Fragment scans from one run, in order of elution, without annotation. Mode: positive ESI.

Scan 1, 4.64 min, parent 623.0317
623.0323 100
540.0037 82
477.9837 29
558.0145 28
393.9620 17
475.9891 17
455.9810 14
331.9448 10
541.0068 9
415.9657 9

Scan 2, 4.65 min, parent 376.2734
376.2735 100
306.2305 17
264.1425 4
274.2040 4
307.2332 3
265.1452 1
148.0889 1
275.2054 1
308.2401 1
105.0421 1

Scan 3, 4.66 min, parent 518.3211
337.2626 100
184.0525 34
104.0782 10
338.2659 9
95.0565 8
350.2586 7
518.3193 5
109.0721 4
121.0744 4
123.0904 4

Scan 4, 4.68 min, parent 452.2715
311.2459 100
312.2488 24
280.2496 18
154.9872 6
135.0918 5
121.0752 4
237.2058 4
98.9556 4
95.0564 4
281.2515 4

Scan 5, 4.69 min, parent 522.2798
337.2635 100
95.0568 23
338.2650 22
184.0541 14
144.0584 13
123.0885 10
107.0589 10
81.0366 8
147.0918 7
110.0450 7

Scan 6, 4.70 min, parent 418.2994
156.0538 100
110.0435 93
418.2987 16
157.0575 10
111.0464 6
147.0214 4
95.0302 4
372.2910 3

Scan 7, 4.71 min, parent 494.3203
405.2535 100
184.0531 84
104.0786 20
406.2576 20
492.3253 15
389.2582 14
494.3174 9
185.0559 6
124.9729 5
407.2593 4

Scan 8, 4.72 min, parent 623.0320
623.0326 100
540.0033 86
477.9836 30
558.0145 25
393.9633 17
475.9893 15
455.9843 12
413.9698 12
415.9646 10
331.9410 8

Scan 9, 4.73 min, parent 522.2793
337.2629 100
338.2665 27
172.9994 18
154.9873 16
350.2592 14
263.2218 12
98.9553 12
88.0092 11
95.0563 6
245.2099 5

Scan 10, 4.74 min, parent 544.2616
457.2270 100
337.2628 50
207.9795 31
544.2626 27
458.2307 24
439.2150 20
473.1928 20
338.2670 13
194.9819 12
120.9401 11

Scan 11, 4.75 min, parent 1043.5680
337.2629 100
522.2769 47
504.2699 20
338.2681 19
263.2218 17
566.2458 17
523.2841 16
106.0215 13
417.2348 11
505.2711 8

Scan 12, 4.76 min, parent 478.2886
337.2628 100
338.2671 27
95.0563 11
81.0389 9
306.2671 7
109.0733 6
121.0746 4
107.0583 4
135.0933 4
83.0554 3

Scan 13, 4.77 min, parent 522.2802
184.0528 100
337.2629 33
338.2674 11
185.0556 6
154.9870 5
98.9553 5
350.2588 4
124.9735 4
172.9998 4
263.2232 3

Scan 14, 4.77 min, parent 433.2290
335.2467 100
98.9556 41
261.2074 38
109.0740 34
336.2529 31
95.0564 30
135.0923 27
121.0747 26
105.0413 23
173.0010 22

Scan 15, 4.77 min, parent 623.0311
623.0315 100
540.0027 84
477.9852 31
558.0148 26
455.9798 17
393.9631 17
475.9894 17
415.9658 11
413.9695 10
331.9437 8

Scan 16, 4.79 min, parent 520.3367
184.0528 100
431.2709 38
432.2734 10
337.2625 8
185.0552 8
518.3427 8
415.2739 7
124.9737 6
86.0657 3

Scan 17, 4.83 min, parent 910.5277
337.2634 100
478.2870 63
500.2702 21
460.2765 18
479.2929 16
477.1926 15
338.2670 15
457.2275 10
306.2674 8
501.2719 7

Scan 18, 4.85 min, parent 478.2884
337.2637 100
306.2664 24
338.2681 21
459.1809 12
95.0560 10
81.0391 8
263.2242 7
307.2703 6
154.9855 4
133.0759 4

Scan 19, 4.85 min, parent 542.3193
483.2441 100
104.0787 38
484.2466 30
146.9577 21
542.3192 15
337.2635 10
184.0541 8
485.2491 4
471.3760 4
439.2155 3

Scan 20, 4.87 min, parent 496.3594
236.1327 100
496.3589 79
478.3478 16
237.1361 12
479.3515 5
144.0776 5
407.2690 3

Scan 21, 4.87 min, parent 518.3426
431.2703 100
184.0529 33
432.2733 29
518.3416 18
415.2745 14
104.0786 8
459.2693 3
433.2766 3
416.2773 3

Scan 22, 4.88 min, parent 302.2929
284.2813 100
254.2689 84
266.2697 26
95.0557 17
285.2838 16
255.2728 14
240.2522 9
81.0395 7
83.0549 7
109.0739 6

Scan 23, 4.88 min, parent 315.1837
187.0914 100
199.0925 17
213.1093 16
171.0592 14
188.0947 14
315.1822 10
145.0407 9
282.0760 9
147.0565 8
209.1138 7

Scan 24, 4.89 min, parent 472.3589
236.1326 100
472.3588 38
237.1361 13
454.3481 8
144.0782 4
469.3737 4
162.0893 3
455.3513 3
470.3777 3

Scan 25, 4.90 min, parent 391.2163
154.9872 100
98.9554 41
389.2887 31
121.0744 18
135.0921 17
95.0557 13
81.0388 10
237.2050 8
105.0410 8
83.0559 8

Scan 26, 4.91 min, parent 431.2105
431.2101 100
311.2463 92
194.9836 38
312.2496 21
120.9403 13
121.0744 10
351.2412 9
413.1986 9
261.2063 7
107.0582 6

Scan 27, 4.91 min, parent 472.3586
236.1328 100
472.3590 41
469.3763 37
470.3815 27
311.2489 13
144.0568 12
237.1333 11
454.3505 10
154.9854 9
121.0742 9

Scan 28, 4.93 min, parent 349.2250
349.2237 100
347.2078 13
347.2417 7
334.2277 6
210.9499 3
288.2179 3
109.0724 3
95.0581 3
193.1166 2

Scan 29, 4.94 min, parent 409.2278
311.2454 100
154.9872 71
98.9553 41
95.0557 14
312.2533 13
83.0544 13
265.2513 12
135.0916 12
237.2053 12
219.1934 11

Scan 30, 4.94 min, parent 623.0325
623.0312 100
540.0037 93
477.9835 34
558.0156 30
475.9894 20
393.9622 20
455.9837 16
413.9696 14
541.0046 9
415.9653 9

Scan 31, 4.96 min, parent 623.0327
623.0311 100
540.0026 88
477.9843 32
558.0141 27
475.9886 20
393.9624 18
455.9805 18
331.9443 10
541.0071 9
413.9701 9

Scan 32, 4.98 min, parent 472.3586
236.1327 100
472.3583 67
454.3476 15
237.1364 14
144.0784 5
455.3509 5
311.2475 3
162.0891 2
337.1929 2

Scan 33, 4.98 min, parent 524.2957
339.2787 100
340.2820 23
154.9874 13
172.9995 12
352.2742 10
265.2375 6
98.9547 6
88.0092 5
95.0562 3
135.0921 3

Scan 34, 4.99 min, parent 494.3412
337.2624 100
407.2696 75
184.0518 43
408.2757 19
212.9978 18
338.2645 18
263.2209 13
391.2747 12
236.1356 11
98.9557 10

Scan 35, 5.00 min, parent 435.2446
337.2628 100
98.9554 25
338.2664 22
95.0563 18
154.9868 15
109.0734 13
263.2218 12
81.0390 11
123.0903 8
172.9997 8

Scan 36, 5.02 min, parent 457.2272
222.1154 100
337.2637 52
176.1066 45
457.2272 45
130.0609 42
84.0501 24
102.0262 16
194.9826 14
412.3348 12
338.2646 10

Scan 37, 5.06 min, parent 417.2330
154.9872 100
98.9553 40
263.2217 23
95.0560 19
109.0732 18
123.0903 12
81.0390 12
245.2084 12
147.0936 9
105.0417 9

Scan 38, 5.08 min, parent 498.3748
498.3749 100
236.1326 96
480.3635 20
237.1360 11
481.3670 6
144.0779 5

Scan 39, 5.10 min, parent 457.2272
457.2267 100
337.2628 45
194.9825 21
120.9398 14
439.2169 12
377.2539 8
176.9694 6
359.2458 6
338.2646 6
95.0559 5

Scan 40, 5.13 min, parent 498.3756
236.1328 100
498.3748 72
480.3637 17
237.1355 12
144.0780 5
481.3684 5

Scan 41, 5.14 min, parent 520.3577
433.2851 100
434.2895 31
520.3574 24
417.2898 14
184.0524 8
418.2956 5
236.1311 4
435.2937 3
337.2625 2
462.2775 2

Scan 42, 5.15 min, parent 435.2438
337.2628 100
154.9881 80
98.9550 62
338.2665 45
263.2216 40
109.0733 22
95.0567 21
245.2103 17
121.0747 16
172.9982 15

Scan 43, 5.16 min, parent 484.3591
222.1160 100
484.3584 78
130.0609 52
176.1067 39
84.0499 29
102.0264 18
438.3499 11
223.1194 11
236.1330 9
439.3541 4

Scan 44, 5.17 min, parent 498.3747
236.1320 100
498.3752 95
480.3657 20
237.1357 14
481.3690 11
144.0779 8
495.3897 6
144.0575 6
360.2823 4
337.2637 4

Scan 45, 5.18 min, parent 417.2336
144.0564 100
154.9871 35
95.0564 17
294.2672 14
133.0765 13
88.0814 13
158.0196 11
245.2087 8
91.0237 8
321.1980 8

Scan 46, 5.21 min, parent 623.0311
623.0311 100
540.0039 93
477.9839 34
558.0149 32
393.9619 21
455.9822 19
475.9902 16
413.9684 16
415.9657 12
541.0042 11

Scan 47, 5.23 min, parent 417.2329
119.0574 100
98.9551 92
105.0409 69
122.0702 51
263.2174 46
175.1256 37
95.0581 35
360.2393 34
154.9876 33
147.0951 28

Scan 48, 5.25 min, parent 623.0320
623.0312 100
540.0037 92
321.2290 52
477.9861 31
322.2319 30
558.0148 25
475.9893 18
393.9625 18
455.9825 15
413.9695 11

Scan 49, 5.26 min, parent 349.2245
349.2254 100
279.2707 25
105.0408 10
203.0996 8
337.1986 8
97.0354 8
251.1651 7
177.1076 7

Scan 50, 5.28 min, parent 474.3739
236.1322 100
474.3747 78
456.3626 17
237.1370 16
471.4216 9
457.3656 6
472.4286 5
144.0776 4
472.3693 4
313.2611 3

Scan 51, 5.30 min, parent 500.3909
236.1328 100
500.3894 38
237.1356 11
482.3815 8
498.3715 6
144.0775 3
162.0904 2
483.3807 2

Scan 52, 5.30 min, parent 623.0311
623.0311 100
540.0026 81
477.9849 30
558.0132 28
455.9805 18
393.9616 17
475.9898 17
413.9688 12
331.9416 10
415.9657 9

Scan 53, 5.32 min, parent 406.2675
406.2674 100
342.2662 42
343.2701 11
391.2450 7
192.1174 6
315.2411 4
136.0481 4
108.0145 3
258.1686 3
164.0817 2

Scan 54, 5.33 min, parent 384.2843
320.2831 100
105.0088 23
321.2862 22
122.0371 7
322.2900 2
95.0564 2

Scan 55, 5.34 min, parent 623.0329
623.0322 100
540.0029 80
477.9844 35
558.0146 25
475.9899 19
393.9624 15
455.9818 15
413.9690 11
331.9447 9
541.0046 9

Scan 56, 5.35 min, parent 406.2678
406.2667 100
342.2658 52
343.2702 12
192.1156 10
391.2467 9
258.1691 6
286.2014 4
315.2397 4
136.0494 4
204.1176 4

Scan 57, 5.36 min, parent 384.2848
320.2830 100
105.0087 22
321.2868 16
105.0414 8
322.2964 5
93.0399 5
95.0555 3
122.0755 3
81.0415 3
133.0789 3

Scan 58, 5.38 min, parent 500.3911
236.1327 100
500.3907 80
482.3802 17
237.1364 11
483.3834 5
238.1121 5
144.0778 5

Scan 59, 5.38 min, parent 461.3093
461.3084 100
459.2410 14
339.2802 11
459.4244 9
349.1794 8
194.9837 6
340.2845 3
350.1840 2
120.9411 2
379.2782 2

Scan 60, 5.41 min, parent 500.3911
236.1335 100
500.3914 54
498.3745 16
237.1347 11
238.1119 8
482.3820 8
483.3790 4
144.0790 4
480.3655 4
239.1167 3

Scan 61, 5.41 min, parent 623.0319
623.0317 100
540.0040 78
477.9850 28
558.0151 23
475.9901 20
455.9820 17
393.9628 16
413.9720 11
415.9663 11
351.9498 8

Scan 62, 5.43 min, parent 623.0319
623.0316 100
540.0029 79
477.9848 34
558.0142 33
475.9897 19
393.9622 18
455.9815 16
415.9663 14
541.0087 12
413.9675 11

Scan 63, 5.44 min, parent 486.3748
222.1161 100
486.3743 98
176.1070 51
130.0605 46
84.0503 30
102.0271 13
223.1190 11
440.3663 11
177.1106 7
435.2108 5

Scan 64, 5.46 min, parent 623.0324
623.0320 100
540.0032 91
477.9835 32
558.0143 28
475.9882 17
393.9615 17
455.9821 17
541.0068 11
413.9687 11
415.9656 10

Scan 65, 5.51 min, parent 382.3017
105.0415 100
318.2656 31
122.0701 20
106.0465 9
95.0559 8
367.2393 8
136.0481 7
108.0139 6
81.0392 6
109.0756 6

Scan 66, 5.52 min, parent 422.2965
422.2963 100
296.2812 16
144.0562 9
310.1652 8
210.1658 5
297.2837 4
420.2787 4
373.2187 3
122.0362 3
98.9566 3

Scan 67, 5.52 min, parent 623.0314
623.0309 100
540.0049 86
477.9854 33
558.0150 29
455.9819 18
393.9617 16
475.9888 15
541.0062 11
415.9662 10
413.9732 8

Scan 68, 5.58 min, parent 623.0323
623.0313 100
540.0023 85
477.9861 30
558.0153 24
475.9859 16
393.9636 15
455.9813 14
415.9650 12
331.9425 12
541.0074 9

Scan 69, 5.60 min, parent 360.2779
360.2773 100
358.3586 4
81.0396 2
105.0406 2

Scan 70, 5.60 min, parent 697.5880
360.2773 100
361.2804 27
362.2930 16
363.2971 3
396.2402 2

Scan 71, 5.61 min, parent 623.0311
623.0316 100
540.0027 87
477.9844 33
558.0151 26
475.9892 20
393.9604 17
455.9830 14
413.9706 11
415.9662 10
331.9431 9

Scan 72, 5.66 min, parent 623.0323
623.0318 100
540.0043 77
477.9856 32
558.0146 29
475.9919 17
393.9637 13
455.9828 12
413.9703 10
331.9428 9
415.9677 8

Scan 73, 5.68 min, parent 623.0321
623.0323 100
540.0040 84
477.9855 32
558.0139 29
475.9885 17
393.9622 14
455.9806 13
415.9678 11
413.9712 10
541.0063 8

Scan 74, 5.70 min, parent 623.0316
623.0317 100
540.0038 88
477.9857 37
558.0135 26
475.9902 21
393.9641 19
455.9819 17
415.9648 14
331.9442 13
413.9717 12

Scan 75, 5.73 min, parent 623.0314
623.0319 100
540.0035 90
477.9859 31
558.0128 23
393.9635 19
475.9888 17
455.9833 16
415.9665 12
413.9691 12
323.1852 11

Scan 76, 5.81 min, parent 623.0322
623.0316 100
540.0035 88
477.9844 42
558.0156 28
393.9626 21
475.9911 18
455.9821 17
413.9693 15
415.9657 14
331.9432 10

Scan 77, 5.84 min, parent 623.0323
623.0315 100
540.0031 79
477.9845 32
558.0151 28
393.9620 18
475.9888 14
455.9822 13
413.9704 10
415.9657 9
541.0054 8

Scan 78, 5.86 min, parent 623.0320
623.0309 100
540.0030 80
477.9846 35
558.0131 27
475.9894 22
393.9617 17
455.9817 15
415.9660 13
331.9436 11
413.9713 10

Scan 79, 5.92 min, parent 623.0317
623.0321 100
540.0022 95
477.9857 39
558.0147 30
475.9874 20
455.9820 19
393.9612 15
413.9692 15
415.9649 13
541.0057 13

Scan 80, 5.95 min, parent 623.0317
623.0317 100
540.0035 97
477.9849 31
558.0142 29
475.9902 23
538.2546 19
393.9640 18
455.9831 17
565.2428 15
415.9637 13

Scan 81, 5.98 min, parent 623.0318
623.0321 100
540.0048 77
477.9857 28
558.0139 25
393.9623 16
475.9884 16
455.9825 13
415.9649 10
413.9682 9
331.9445 9

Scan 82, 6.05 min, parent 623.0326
623.0312 100
540.0035 82
477.9859 29
558.0161 28
393.9634 21
475.9886 19
455.9823 18
413.9691 14
415.9646 13
541.0056 9

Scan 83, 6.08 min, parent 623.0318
623.0317 100
540.0026 78
477.9835 33
558.0155 29
475.9903 21
393.9618 16
455.9814 15
541.0055 13
413.9699 13
331.9415 10

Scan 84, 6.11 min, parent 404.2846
121.0377 100
404.2858 29
138.0668 10
402.3273 8
122.0426 7
95.0573 6
93.0404 6
103.0269 6
123.0927 3
135.0899 3

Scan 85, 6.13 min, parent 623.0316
623.0313 100
540.0026 84
477.9843 34
558.0126 23
455.9806 16
475.9909 16
393.9647 14
331.9428 10
415.9644 9
541.0056 9

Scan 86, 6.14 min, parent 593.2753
593.2764 100
533.2547 22
310.3010 10
534.2556 9
501.1885 9
461.2275 5
325.2002 5
327.3271 5
493.3811 5
315.1776 5

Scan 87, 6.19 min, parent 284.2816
284.2818 100
116.0782 10
102.0630 8
130.0951 6
240.2484 5
95.0572 3

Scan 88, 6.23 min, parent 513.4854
257.2322 100
283.2473 27
256.2489 24
85.0703 17
258.2356 17
239.2189 16
275.2455 16
95.0553 15
109.0729 14
89.0304 13

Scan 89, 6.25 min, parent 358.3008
105.0419 100
358.2971 27
122.0705 17
106.0455 11
103.0267 5
190.1002 5
97.0353 4
204.1208 4
232.1510 4
71.0511 3

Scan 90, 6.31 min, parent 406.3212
360.3137 100
175.0895 58
184.9684 38
253.1069 31
173.0774 27

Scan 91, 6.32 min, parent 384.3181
105.0418 100
122.0705 19
384.3173 12
106.0452 9
148.0516 7
95.0563 4
204.1198 4
190.1025 4
218.1360 3
109.0736 3

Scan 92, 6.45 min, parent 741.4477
741.4476 100
461.1967 56
599.5000 43
142.9251 15
462.2027 15
184.0558 13
600.5067 12
121.0730 7
601.5135 7
259.2237 7

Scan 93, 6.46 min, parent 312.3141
312.3138 100
256.2474 87
257.2527 11
102.0618 7
88.0457 6
116.0798 3
268.2896 2
144.1155 2

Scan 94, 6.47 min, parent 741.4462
741.4457 100
461.2006 57
599.5015 35
276.2547 21
566.5120 19
548.5015 17
462.2023 15
184.0507 12
272.2488 11
600.5069 11

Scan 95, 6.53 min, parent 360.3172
105.0416 100
360.3156 46
122.0701 26
106.0456 8
256.2490 4
103.0255 3

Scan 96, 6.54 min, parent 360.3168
105.0417 100
360.3158 29
122.0704 18
106.0452 8
256.2481 6
103.0258 4

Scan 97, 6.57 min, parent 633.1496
633.1508 100
184.9594 3
184.8710 2
356.0631 2
630.2724 2
631.5384 2
225.0529 2
371.0881 1
132.9628 1
355.0568 1

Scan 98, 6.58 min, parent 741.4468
741.4449 100
461.1997 56
599.5056 26
600.5062 14
462.2081 12
292.2522 9
601.5015 8
544.4637 8
124.9124 7
562.4751 7

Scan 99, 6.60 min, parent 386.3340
105.0417 100
386.3333 29
122.0702 17
106.0449 9
103.0247 4
148.0509 3
69.0377 3
123.0728 2
204.1212 2
190.1023 2

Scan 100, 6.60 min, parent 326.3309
326.3300 100
256.2486 48
257.2529 8
88.0445 2
102.0635 2
116.0786 1

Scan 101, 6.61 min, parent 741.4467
741.4479 100
461.1983 51
599.5005 21
462.2042 9
124.9121 7
184.0532 6
600.5020 5
437.2008 4
603.5361 4
121.0735 4

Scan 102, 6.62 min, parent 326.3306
326.3303 100
256.2485 52
257.2518 8
88.0452 4
102.0631 3
116.0802 2
158.1304 1
172.1480 1

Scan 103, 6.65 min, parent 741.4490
741.4455 100
461.1992 35
599.4988 24
600.5065 11
142.9228 10
306.2701 6
462.2018 6
603.5340 5
601.5196 5
337.2597 4

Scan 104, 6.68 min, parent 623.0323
623.0316 100
540.0032 90
477.9857 28
558.0131 28
455.9818 21
475.9911 19
393.9631 15
415.9653 11
413.9702 9
351.9499 8

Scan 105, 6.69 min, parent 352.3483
352.3473 100
88.0820 15
170.1330 13
156.1167 12
198.1664 10
226.2008 9
184.1472 9
212.1830 8
240.2163 7
69.0371 6

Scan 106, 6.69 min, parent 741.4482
741.4468 100
461.1983 36
599.5043 16
462.2044 12
142.9243 12
124.9129 8
600.5047 7
561.4896 5
263.2209 4
738.5317 4

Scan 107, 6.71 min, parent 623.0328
623.0331 100
540.0037 82
477.9848 36
558.0135 27
455.9817 16
475.9900 16
541.0054 12
415.9643 12
393.9636 11
413.9682 11

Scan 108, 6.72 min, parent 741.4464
741.4508 100
461.2008 46
462.2029 17
599.5002 14
600.5011 9
124.9128 6
622.0174 5
123.0911 4
739.4237 4
601.5074 4

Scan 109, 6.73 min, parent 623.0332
623.0321 100
540.0045 91
477.9839 35
558.0154 28
393.9622 23
475.9878 19
455.9845 17
415.9662 15
413.9698 13
331.9430 10

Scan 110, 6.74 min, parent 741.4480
741.4462 100
461.1978 35
599.5083 23
462.2034 12
600.5032 10
622.0305 7
601.5165 6
262.2377 5
413.2572 5
263.2277 4

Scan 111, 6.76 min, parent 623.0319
623.0314 100
540.0034 81
558.0137 30
477.9856 28
393.9634 19
475.9890 17
455.9828 16
331.9435 13
413.9698 12
415.9659 10

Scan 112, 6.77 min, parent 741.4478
741.4456 100
461.1983 31
599.5018 14
124.9115 11
462.2027 8
600.5038 7
601.5203 4
603.5397 4
142.9228 4
123.0908 4

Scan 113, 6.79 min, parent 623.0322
623.0312 100
540.0027 82
477.9837 31
558.0120 25
475.9878 16
455.9811 15
541.0068 11
393.9601 10
413.9727 9
415.9646 9

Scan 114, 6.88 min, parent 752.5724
276.2538 100
599.5029 47
554.4920 29
653.4737 25
277.2595 24
635.4691 23
663.3632 19
184.0537 19
259.2273 19
572.4929 16

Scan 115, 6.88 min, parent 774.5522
774.5551 100
184.0509 15
685.3455 11
461.1979 8
771.4873 8
696.5449 7
599.4949 5
88.0816 5
516.4670 4
177.0909 4

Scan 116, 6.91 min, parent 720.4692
621.4852 100
599.5035 64
576.5065 53
622.4850 37
600.5092 24
120.9395 23
577.5132 17
720.4737 15
575.4968 12
623.4864 10

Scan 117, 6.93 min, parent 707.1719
707.1723 100
357.0559 3
622.0296 3
613.4782 2
223.0443 2
301.0471 1
496.2591 1
663.4547 1
495.2704 1
226.0479 1

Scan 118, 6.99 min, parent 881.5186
283.0060 100
285.0202 23
881.5273 22
599.5023 22
600.5049 13
184.0530 9
621.4854 9
741.4447 6
763.4280 5
264.9922 5

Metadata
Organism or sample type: Xerocomellus mendocinensis
MS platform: impact HD
Study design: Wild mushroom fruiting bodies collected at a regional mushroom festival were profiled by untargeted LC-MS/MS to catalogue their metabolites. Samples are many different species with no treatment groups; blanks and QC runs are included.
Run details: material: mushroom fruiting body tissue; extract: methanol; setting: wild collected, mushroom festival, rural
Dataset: Mount Pisgah Mushrooms 2019 Samples
Keywords: Mushrooms, Mount Pisgah
Accession: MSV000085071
